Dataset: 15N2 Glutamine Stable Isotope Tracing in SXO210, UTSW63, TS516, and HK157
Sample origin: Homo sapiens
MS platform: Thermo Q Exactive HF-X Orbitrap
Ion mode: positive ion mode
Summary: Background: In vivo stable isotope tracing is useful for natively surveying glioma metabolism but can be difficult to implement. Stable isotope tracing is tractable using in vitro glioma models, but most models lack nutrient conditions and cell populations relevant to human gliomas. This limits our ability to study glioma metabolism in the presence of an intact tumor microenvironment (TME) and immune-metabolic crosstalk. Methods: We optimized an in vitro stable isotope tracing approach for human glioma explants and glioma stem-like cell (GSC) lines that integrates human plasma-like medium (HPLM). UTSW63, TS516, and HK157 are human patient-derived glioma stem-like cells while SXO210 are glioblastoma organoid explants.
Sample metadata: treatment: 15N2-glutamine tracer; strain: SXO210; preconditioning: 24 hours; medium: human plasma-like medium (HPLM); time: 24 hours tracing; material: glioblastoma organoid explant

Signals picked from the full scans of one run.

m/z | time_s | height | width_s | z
372.310 | 138 | 1.1e6 | 17 | -
214.252 | 139 | 2.5e6 | 11 | 1
221.169 | 139 | 1.9e6 | 16 | -
482.322 | 139 | 1.3e6 | 10 | 1
123.055 | 140 | 1.1e8 | 7 | 1
125.071 | 140 | 6.2e6 | 6 | 1
83.060 | 140 | 4.3e6 | 39 | -
113.070 | 140 | 2.1e6 | 6 | -
416.335 | 140 | 1.3e6 | 8 | 1
326.377 | 140 | 8.9e5 | 14 | 1
212.095 | 141 | 2.9e7 | 48 | -
368.424 | 141 | 1.1e7 | 10 | 1
150.112 | 141 | 8.3e6 | 46 | -
227.624 | 141 | 4.7e6 | 5 | -
97.039 | 141 | 1.1e6 | 6 | -
360.361 | 142 | 3.1e7 | 11 | 1
340.392 | 142 | 2.9e6 | 14 | 1
332.340 | 142 | 2.0e6 | 17 | 1
154.086 | 142 | 1.3e6 | 9 | -
171.112 | 144 | 2.7e6 | 46 | -
247.166 | 144 | 2.4e6 | 15 | 1
240.268 | 144 | 1.8e6 | 17 | -
332.319 | 144 | 1.7e6 | 6 | -
332.442 | 144 | 1.0e6 | 10 | 1
332.330 | 147 | 3.3e8 | 17 | 1
227.624 | 147 | 5.7e6 | 6 | -
312.361 | 147 | 1.6e6 | 16 | 1
83.081 | 147 | 8.7e5 | 17 | -
791.560 | 148 | 1.1e6 | 26 | -
225.263 | 148 | 1.1e6 | 8 | -
332.346 | 149 | 1.0e6 | 19 | -
304.288 | 150 | 1.2e6 | 9 | -
186.221 | 151 | 4.0e6 | 15 | 1
304.299 | 155 | 3.4e8 | 24 | 1
148.097 | 155 | 6.1e7 | 13 | 1
130.086 | 155 | 4.1e7 | 10 | -
227.624 | 155 | 8.9e6 | 8 | -
91.054 | 155 | 2.6e6 | 25 | -
76.074 | 155 | 9.4e5 | 22 | -
212.236 | 156 | 2.2e6 | 21 | -
